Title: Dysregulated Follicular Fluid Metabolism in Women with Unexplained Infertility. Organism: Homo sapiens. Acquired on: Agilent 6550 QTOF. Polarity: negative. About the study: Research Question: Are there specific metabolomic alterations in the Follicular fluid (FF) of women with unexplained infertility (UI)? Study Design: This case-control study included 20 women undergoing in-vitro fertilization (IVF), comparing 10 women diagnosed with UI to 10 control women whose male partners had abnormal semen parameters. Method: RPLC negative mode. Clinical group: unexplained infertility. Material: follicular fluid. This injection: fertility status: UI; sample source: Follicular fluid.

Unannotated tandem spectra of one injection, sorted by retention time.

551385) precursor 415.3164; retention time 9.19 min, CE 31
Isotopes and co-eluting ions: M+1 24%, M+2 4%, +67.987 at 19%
415.3167|10000 162.8328|664 290.9751|608 255.0046|517 348.9122|485 160.8383|483
202.9966|456 394.9892|451 116.0661|449 240.9887|430 278.9780|426 328.9777|396
331.2235|395 294.9734|395 336.2955|388 130.0847|285 310.9865|280 330.9762|275
317.0007|269 400.2661|257 378.9641|256 347.9828|253

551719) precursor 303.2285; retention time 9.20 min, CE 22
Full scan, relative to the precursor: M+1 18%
303.2314|10000 216.9869|4521 261.1859|2117 195.1373|1930 159.0051|1790 130.9638|1665
285.2089|1663 236.9729|1633 161.0010|1610 259.2404|1537 267.0062|1533 285.0712|1512
107.0774|1462 246.9892|1455 134.0626|1434 284.9887|1433 240.9506|1368 240.9830|1354
264.9848|1172 135.0801|1100 180.9895|875 208.0671|819

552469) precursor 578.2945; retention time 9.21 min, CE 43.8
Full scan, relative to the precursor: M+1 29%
305.2442|10000 224.0652|2661 303.2303|2368 306.2466|2161 168.0394|1285 152.9934|1156
304.2336|877 242.0750|813 259.2404|504 260.2417|413

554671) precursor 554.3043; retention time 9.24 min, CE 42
281.2451|10000 279.2290|1984 282.2480|1538 224.0652|1232 269.2448|779 280.2325|448
168.0400|421

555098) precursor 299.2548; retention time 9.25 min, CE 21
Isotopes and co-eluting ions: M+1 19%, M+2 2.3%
299.2535|10000 253.2461|7383 232.9781|6973 205.1749|5088 278.9819|4771 186.9883|4495
255.2307|3474 241.9856|3452 258.9882|3357 185.0026|2917 254.2534|2822 234.9536|2773
260.9644|2747 242.9829|2571 234.9751|2549 189.0884|2239 166.9839|2180 252.9772|2043
205.1931|2034 280.9957|2031 183.0014|1892 194.9841|1858

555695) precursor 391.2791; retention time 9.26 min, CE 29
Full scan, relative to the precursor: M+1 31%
130.0845|10000 347.2894|2766 348.2952|1669 223.1658|1439 224.1687|665 256.9757|656
148.0495|619 372.9648|613 391.2783|610 329.2810|487 123.1131|486 308.9872|455
375.2795|451 147.0246|423 256.2330|420 306.9769|403

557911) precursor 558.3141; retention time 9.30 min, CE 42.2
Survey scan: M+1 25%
281.2446|10000 283.2596|7939 282.2472|2404 224.0647|1420 284.2650|1180 168.0413|505

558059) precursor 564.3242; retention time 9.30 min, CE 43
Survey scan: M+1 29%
281.2451|10000 282.2474|1967 279.2289|1488 224.0650|1176 168.0398|589

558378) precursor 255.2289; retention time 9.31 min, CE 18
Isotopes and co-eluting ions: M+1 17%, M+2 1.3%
255.2292|10000 190.9893|532 142.9870|383 130.9997|336 208.9976|272 118.9776|213
236.9622|211 172.0112|165 195.0001|134

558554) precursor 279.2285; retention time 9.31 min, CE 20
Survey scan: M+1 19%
279.2287|10000 209.9834|1365 183.0046|716 172.9958|710 144.9890|670 262.9765|659
215.9969|605 264.9961|514 210.9907|453 104.9934|436 262.2195|428 182.9810|426
238.9842|417 225.2122|415 253.9861|389 166.0403|343 240.9879|323 166.9884|312
239.0322|205 230.9969|94

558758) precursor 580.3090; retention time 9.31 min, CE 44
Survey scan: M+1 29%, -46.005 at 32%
305.2439|10000 307.2607|3723 306.2455|2385 224.0658|2225 168.0397|1118 308.2623|899
152.9917|667 225.0686|632 242.0715|407

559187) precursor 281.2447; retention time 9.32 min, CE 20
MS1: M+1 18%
281.2439|10000 216.9863|708 240.9909|688 260.9926|635 116.9926|605 222.9972|602
214.9681|590 256.9817|448 264.9884|399 222.9659|368 167.0103|364 162.9955|360
220.9990|307 163.0116|301 239.0141|285 198.9728|273 198.9920|272 203.1687|271
225.2186|270 201.9946|263 232.9751|224 200.9913|223

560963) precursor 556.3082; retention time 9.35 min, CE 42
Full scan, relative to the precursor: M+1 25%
281.2450|10000 283.2600|2408 282.2474|1821 224.0663|1163 284.2630|408

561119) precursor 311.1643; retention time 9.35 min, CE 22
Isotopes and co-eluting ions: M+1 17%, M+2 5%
311.1645|10000 183.0083|4846 184.0164|1494 119.0487|421 183.9955|318 198.0309|250
150.0974|245 119.0023|199

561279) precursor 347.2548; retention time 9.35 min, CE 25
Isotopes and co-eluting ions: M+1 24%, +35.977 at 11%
229.0166|10000 116.0704|9927 240.9832|9375 281.2450|9233 277.0252|9019 306.9751|8599
318.9442|7920 269.1476|7847 237.1445|7290 221.0150|5254 288.9821|5068 290.9804|5068
270.9930|4836 240.1621|4580 246.9891|4468 154.9869|3926 255.2252|2686 122.9842|2534
271.1712|2061 169.1471|2036 117.0002|1766 159.0785|1176

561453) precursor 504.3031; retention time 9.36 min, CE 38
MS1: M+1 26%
281.2451|10000 282.2478|1908 279.2293|1525 224.0650|1236 283.2603|1047 168.0411|551
280.2337|487 152.9926|446

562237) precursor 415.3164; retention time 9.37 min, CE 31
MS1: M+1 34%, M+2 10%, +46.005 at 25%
415.3161|10000 130.0850|7725 160.8381|7075 162.8357|3267 328.9831|1167 139.8858|1102
376.9823|1074 128.1063|870 326.9786|857 160.8174|814 399.0078|787 290.9808|759
346.9702|754 116.0684|707 349.0243|698 129.8702|680 244.9780|674 251.0242|667
164.0779|648 240.9885|640 130.9879|612 171.0982|594

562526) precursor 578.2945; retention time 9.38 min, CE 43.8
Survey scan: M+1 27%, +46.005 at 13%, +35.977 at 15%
305.2440|10000 224.0660|3643 303.2285|3164 168.0392|2566 306.2477|1975 307.2606|1486
152.9920|1107 304.2310|920 295.2619|459 259.2389|437 400.9586|417

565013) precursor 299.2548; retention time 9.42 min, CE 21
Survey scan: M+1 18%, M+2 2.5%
253.2495|10000 299.2539|6577 232.9810|5405 216.9841|3118 240.9871|3096 234.9945|2074
154.9908|1752 260.9859|1620 241.1514|1565 239.0108|1417 254.2511|1306 181.8340|1239
278.9792|1190 104.9940|1053 252.9809|986 232.9593|955 280.9994|950 250.9896|931
156.9876|913 259.2072|847 280.9709|829 226.0701|812

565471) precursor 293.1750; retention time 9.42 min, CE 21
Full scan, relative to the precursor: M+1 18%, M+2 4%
293.1758|10000 266.9824|1552 228.9824|690 184.0166|627 128.9872|595 136.0797|568
183.0078|439 224.9833|436 214.9847|426 116.9894|403 197.0228|401 229.0098|395
234.9775|380 164.9921|374 178.9900|333 264.9884|333 176.1183|325 254.9690|291
162.9918|286 167.0649|270 277.2147|255 193.1554|248

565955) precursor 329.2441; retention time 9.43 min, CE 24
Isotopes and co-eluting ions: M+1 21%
178.9877|10000 329.2487|6812 254.9972|6196 248.9891|4546 266.9773|4504 149.1326|4453
253.1498|4307 177.0865|3740 141.0908|3521 240.9618|3374 204.1796|3354 223.0020|3335
288.9467|3328 285.2528|3066 242.9872|3022 241.0263|2922 293.0028|2756 228.9760|2666
217.9869|2576 312.9870|2522 274.0118|2473 225.0402|2372

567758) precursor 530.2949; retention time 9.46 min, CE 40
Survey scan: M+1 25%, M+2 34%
255.2294|10000 256.2324|1969 224.0648|1261 168.0397|451

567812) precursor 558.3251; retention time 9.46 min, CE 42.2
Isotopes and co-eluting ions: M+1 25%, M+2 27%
283.2608|10000 284.2628|2159 281.2448|1012 224.0654|966 168.0407|437

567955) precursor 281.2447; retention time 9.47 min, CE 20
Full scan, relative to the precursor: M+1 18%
281.2442|10000 220.9699|1137 240.9851|776 195.9830|772 195.0042|644 128.9954|570
170.8896|490 242.9982|482 203.0104|467 263.0053|458 163.0167|435 238.9916|314
190.9940|207 149.0285|197 223.0019|190 179.0133|187 254.9848|184 216.9805|183
232.9911|125 244.9832|105 195.0333|53

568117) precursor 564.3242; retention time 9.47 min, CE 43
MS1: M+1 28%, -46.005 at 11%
281.2450|10000 283.2609|4709 279.2290|2001 224.0653|1742 282.2477|1505 280.2319|599
168.0403|515 152.9930|447

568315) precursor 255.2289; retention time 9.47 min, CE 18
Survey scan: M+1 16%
255.2295|10000 131.9941|943 216.9867|909 142.9864|817 149.0204|803 166.9712|752
152.9866|744 172.9942|662 111.9448|656 211.0158|625 192.9832|570 174.9923|560
190.9891|527 131.0117|432 238.9764|393 219.8332|372 170.9761|369 214.9898|349
211.9931|211 206.9637|179 167.0244|76 168.9975|53

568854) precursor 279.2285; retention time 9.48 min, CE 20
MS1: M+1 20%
279.2291|10000 240.9853|2114 260.9933|1832 265.2487|1039 110.9034|964 166.9840|947
176.9910|896 218.9847|853 239.0229|820 159.0014|743 260.9713|732 148.9944|715
154.9875|690 254.9806|663 190.9892|641 172.2027|627 223.0073|602 216.9863|584
162.9908|527 217.0112|524 222.9799|516 246.9977|490

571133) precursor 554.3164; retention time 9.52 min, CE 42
281.2444|10000 283.2604|9854 279.2283|3169 224.0655|1842 282.2474|1726 269.2441|1470
168.0402|669 280.2317|605 152.9930|505

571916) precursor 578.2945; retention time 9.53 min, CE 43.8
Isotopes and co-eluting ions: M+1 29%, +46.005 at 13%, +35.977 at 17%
305.2451|10000 303.2287|7202 224.0657|5449 307.2603|3760 168.0394|2734 152.9909|1405
306.2428|1326 259.2396|1096 304.2311|974 242.0715|827 295.2585|718 269.9728|508
464.9476|497 352.9797|477 450.9707|471 112.9831|471 252.1115|453 307.2248|451
394.9513|432 260.2392|431 283.2625|412

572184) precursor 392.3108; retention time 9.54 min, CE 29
130.0850|10000 377.2998|771 349.2989|429 392.3099|419

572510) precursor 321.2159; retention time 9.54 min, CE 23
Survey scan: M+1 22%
183.0089|10000 209.0917|1919 184.0157|1416 321.2148|1261 254.9806|781 304.9808|726
212.9887|490 119.0480|467 128.8938|437 252.9998|427 302.9770|403

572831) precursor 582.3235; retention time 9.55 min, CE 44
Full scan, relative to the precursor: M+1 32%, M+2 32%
307.2594|10000 309.2742|2639 308.2645|1605 168.0397|1320 305.2436|1130 224.0639|955
152.9904|927 306.2456|784 310.2780|758

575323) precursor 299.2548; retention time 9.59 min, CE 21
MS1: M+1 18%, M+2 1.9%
253.2491|10000 299.2556|5488 254.2540|4185 280.9805|1842 202.9864|1735 234.0039|1343
160.9784|1186 171.0226|1136 184.0152|1086 127.9781|922 170.9817|888 238.9863|771
297.2444|717 216.9831|699 165.0904|698 146.9908|655 230.9822|652 176.9878|627
252.9832|614 253.1991|603 258.0476|531 282.2444|485

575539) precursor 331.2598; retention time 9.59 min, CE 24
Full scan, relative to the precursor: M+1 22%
331.2615|10000 190.9856|3281 312.9868|3228 260.1688|3159 194.9801|3022 193.0835|2991
198.9975|2969 266.9812|2859 314.9836|2859 210.9791|2703 253.1514|2554 106.9774|2360
311.9694|2318 223.0147|2119 229.0061|2061 253.0050|2052 222.9813|2036 310.9803|1957
175.0662|1912 313.0065|1849 206.9845|1798 254.1562|1621

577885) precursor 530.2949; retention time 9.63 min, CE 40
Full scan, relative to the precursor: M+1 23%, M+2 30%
255.2297|10000 256.2325|1387 224.0652|707 168.0413|520

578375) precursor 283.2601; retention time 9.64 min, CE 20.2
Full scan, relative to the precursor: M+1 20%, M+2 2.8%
283.2588|10000 246.9950|485 154.9914|425 239.0265|355 163.0176|342 262.9770|329
191.0334|311 216.9866|302 115.0401|294 204.9549|284 212.0404|273 170.9847|265
211.0189|253 254.9861|246 198.9920|243 121.0994|237 220.9749|236 266.9790|232
242.9882|228 199.9953|226 208.9886|226 240.9831|190

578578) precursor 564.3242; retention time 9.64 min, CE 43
283.2605|10000 281.2444|2144 224.0652|1401 279.2290|1221 282.2477|439 168.0403|421

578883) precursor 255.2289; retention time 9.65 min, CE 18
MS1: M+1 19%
255.2285|10000 128.9912|1958 190.9606|1876 228.9803|1335 164.9922|1181 190.9870|1097
208.9926|1031 210.9754|984 216.9894|879 129.0188|860 214.9899|824 218.9804|808
171.0398|715 215.0079|622 201.8313|607 142.9868|527 197.0175|485 219.8413|477
221.8389|473 236.9943|364 238.9971|295 195.0067|263

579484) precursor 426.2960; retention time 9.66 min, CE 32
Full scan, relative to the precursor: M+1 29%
164.0686|10000 147.0421|3240 130.0851|2690 116.0683|1554 165.0721|1008 165.0514|947
103.0518|904 148.0464|655 326.9851|630 346.9840|562 370.2793|543 323.9326|522
394.3275|510 426.3011|475 128.1039|468 359.9916|465 185.0927|464 260.9928|463
280.2590|434 185.1173|429 263.0050|426

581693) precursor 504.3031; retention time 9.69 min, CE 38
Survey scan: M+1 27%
283.2605|10000 281.2441|1128 224.0660|946 279.2291|764 168.0398|413

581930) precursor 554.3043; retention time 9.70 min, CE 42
283.2607|10000 281.2442|1444 279.2288|1062 224.0660|1012 168.0394|406

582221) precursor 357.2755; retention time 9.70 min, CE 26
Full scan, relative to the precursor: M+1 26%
357.2767|10000 182.9818|4404 318.9508|3611 222.9922|3447 124.0022|3342 230.9968|3145
140.9935|3096 172.9984|3044 107.0845|3010 300.9900|2986 337.0175|2952 338.9999|2817
179.0273|2788 143.0078|2671 177.0620|2576 113.0535|2438 271.9857|2296 165.0905|2288
316.9811|2217 259.2406|2135 160.1158|2084 280.9822|2052

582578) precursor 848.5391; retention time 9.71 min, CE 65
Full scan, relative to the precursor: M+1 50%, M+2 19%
325.1802|10000 326.1823|2222 183.0081|928 327.1796|652

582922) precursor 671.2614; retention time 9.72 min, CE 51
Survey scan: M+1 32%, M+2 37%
364.9828|10000 414.9781|9819 360.9830|9160 154.9874|9092 486.9810|8682 148.9765|8604
105.9579|8462 410.9824|8457 339.0167|8218 278.9200|8130 448.9795|8062 359.9973|8027
234.8476|7886 369.1790|7866 635.4661|7832 374.9806|7676 402.9380|7354 196.1883|7271
490.9948|7178 440.9715|6636 459.9711|6445 436.9831|6284

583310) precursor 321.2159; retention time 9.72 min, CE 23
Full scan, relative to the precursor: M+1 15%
183.0091|10000 184.0165|2142 321.2137|1265 209.0912|807 216.9860|581 225.0512|568
170.0000|497 119.0475|488 284.9895|457

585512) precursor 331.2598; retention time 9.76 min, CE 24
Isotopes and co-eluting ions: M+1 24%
331.2606|10000 253.1555|3777 180.9852|2229 198.9969|1937 329.2448|1786 219.1326|1759
303.2052|1757 315.0076|1693 292.9795|1656 191.1039|1581 266.9780|1569 169.0615|1567
298.1155|1552 290.9755|1393 290.1672|1316 197.1354|1307 285.2533|1272 104.9933|1220
157.9150|1193 310.9911|1182 272.9738|1169 244.9941|1162

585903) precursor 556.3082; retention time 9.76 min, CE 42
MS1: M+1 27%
283.2610|10000 284.2642|1711 224.0660|1008

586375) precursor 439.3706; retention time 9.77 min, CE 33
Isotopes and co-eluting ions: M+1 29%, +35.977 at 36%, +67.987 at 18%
185.1153|10000 279.2271|2400 141.1248|2261 281.2436|1982 297.2384|1791 160.8361|1315
439.3749|965 186.1198|877 152.9952|846 171.0953|816 185.0876|771 282.2451|768
309.2386|750 280.2336|704 215.1626|620 271.2175|565 298.2402|564 116.0689|558
187.1313|522 396.3508|502 421.3327|501 130.0852|490

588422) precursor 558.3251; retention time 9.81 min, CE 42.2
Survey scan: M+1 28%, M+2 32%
283.2613|10000 284.2642|2341 224.0658|968

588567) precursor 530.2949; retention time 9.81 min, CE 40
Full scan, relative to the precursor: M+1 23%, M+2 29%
255.2294|10000 256.2320|1740 224.0658|1100 168.0401|432 152.9924|421

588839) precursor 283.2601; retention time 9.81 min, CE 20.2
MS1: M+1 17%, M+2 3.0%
283.2592|10000 244.9922|818 216.9752|648 136.9810|456 266.9847|420 188.9896|398
265.0008|366 112.9831|324 243.9881|297 220.9738|276 159.9863|271 222.9708|262
196.9973|255 214.9997|224 239.0300|215 197.9619|200 138.1487|133 178.9854|131
135.1288|117 144.8667|88 221.1068|73 201.0159|61

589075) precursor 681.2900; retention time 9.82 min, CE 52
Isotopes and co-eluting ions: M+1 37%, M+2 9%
447.1273|10000 285.1188|9263 148.9985|6069 102.9541|4961 184.9983|4937 355.1632|4739
292.9847|4080 205.1590|3604 193.0836|3516 158.8906|3479 448.1260|3164 114.9725|3125
573.4354|3044 385.1676|2996 390.9739|2966 654.2991|2937 363.0178|2815 394.0332|2798
316.9696|2786 418.9703|2742 498.9644|2734 438.9739|2644

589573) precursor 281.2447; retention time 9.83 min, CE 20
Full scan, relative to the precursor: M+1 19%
281.2453|10000 163.0195|1447 216.9861|1130 222.9946|981 214.9890|819 194.9798|647
162.0215|615 182.9807|605 244.9796|564 178.9905|556 239.0465|522 222.9761|514
263.2255|499 239.0041|492 240.9884|475 220.9943|415 167.9908|397 263.0138|392
265.0053|321 128.9945|293 184.9981|282 217.9905|273

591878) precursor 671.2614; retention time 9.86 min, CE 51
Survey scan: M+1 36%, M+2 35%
436.9866|10000 148.8627|9395 563.9310|9287 314.9767|7065 309.0232|6729 497.9637|6528
150.8575|5527 149.0029|5200 478.9774|5088 326.1738|5078 205.1543|4575 328.0880|4177
408.9954|4119 242.9713|3882 483.9836|3848 521.9918|3523 201.0914|2959 256.9857|2676
566.2833|1886 539.9841|1801 566.3149|1611 448.9765|1389

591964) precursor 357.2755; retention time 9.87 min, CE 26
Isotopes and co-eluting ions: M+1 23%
357.2745|10000 254.9812|5327 259.2405|3408 313.2758|3303 163.1502|3159 168.1156|3027
272.2442|2878 290.9744|2542 250.9930|2478 217.1120|2014 297.9699|1870 192.9915|1857
278.9800|1755 223.1685|1750 209.1535|1659 317.9562|1637 205.1194|1558 261.9995|1553
141.0863|1476 300.9962|1442 339.0127|973 318.9754|878

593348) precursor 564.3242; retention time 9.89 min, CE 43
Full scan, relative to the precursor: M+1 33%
283.2606|10000 224.0655|1465 279.2294|978 281.2448|964

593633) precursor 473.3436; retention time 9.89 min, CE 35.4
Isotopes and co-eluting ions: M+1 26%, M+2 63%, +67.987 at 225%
279.2280|10000 113.0219|7285 441.3880|6201 185.1142|6172 439.3742|3728 473.3410|2820
162.0624|2192 277.2137|2096 117.0162|1980 146.9866|1893 164.0678|1696 155.0086|1580
455.3504|1559 352.9771|1537 171.0993|1481 338.9810|1467 290.9733|1466 429.3638|1436
157.0134|1415 147.0424|1372 235.0108|1350 408.9961|1307

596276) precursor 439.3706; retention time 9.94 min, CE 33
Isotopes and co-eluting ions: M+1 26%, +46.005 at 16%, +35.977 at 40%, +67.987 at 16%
281.2448|10000 185.1150|7778 141.1264|5669 279.2288|3772 297.2396|3110 439.3764|2086
160.8381|1796 282.2477|1721 383.2934|1519 271.2245|1099 280.2311|1032 139.1089|959
402.9762|883 171.0993|743 281.2127|740 305.2437|708 169.1597|654 306.2451|629
142.1308|616 309.2363|608 253.2087|567 187.1277|554

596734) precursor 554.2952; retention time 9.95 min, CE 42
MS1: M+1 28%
283.2603|10000 279.2284|1431 224.0657|1307 281.2442|1143 168.0398|545

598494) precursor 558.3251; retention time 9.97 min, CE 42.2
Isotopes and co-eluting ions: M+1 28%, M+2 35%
283.2610|10000 284.2638|1863 224.0650|967

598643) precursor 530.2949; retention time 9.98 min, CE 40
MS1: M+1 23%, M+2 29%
255.2301|10000 256.2330|1985 224.0667|743

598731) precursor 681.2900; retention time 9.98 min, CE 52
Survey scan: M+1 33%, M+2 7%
285.1204|10000 355.1578|7275 125.0955|6270 447.1328|4836 162.9987|4216 654.1755|4021
654.2994|3892 296.0657|3525 448.1340|3188 493.0213|2866 653.3044|2808 277.9728|2690
525.9945|2578 447.9568|2499 235.8486|2452 454.9630|2347 453.1674|2294 397.0264|2216
447.0950|2107 176.9955|1920 372.9883|1904 414.9776|1901

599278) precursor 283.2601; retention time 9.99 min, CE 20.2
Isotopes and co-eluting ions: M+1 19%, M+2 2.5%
283.2594|10000 198.9930|1260 240.2382|1077 128.9910|1037 118.9859|839 116.9915|676
164.0195|668 264.9817|611 216.9822|551 267.0767|459 184.9932|385 241.8866|366
218.9867|353 213.0987|310 228.9903|305 266.9780|290 240.9830|265 215.9763|263
180.9743|233 154.9868|232 125.8698|226 143.0470|182
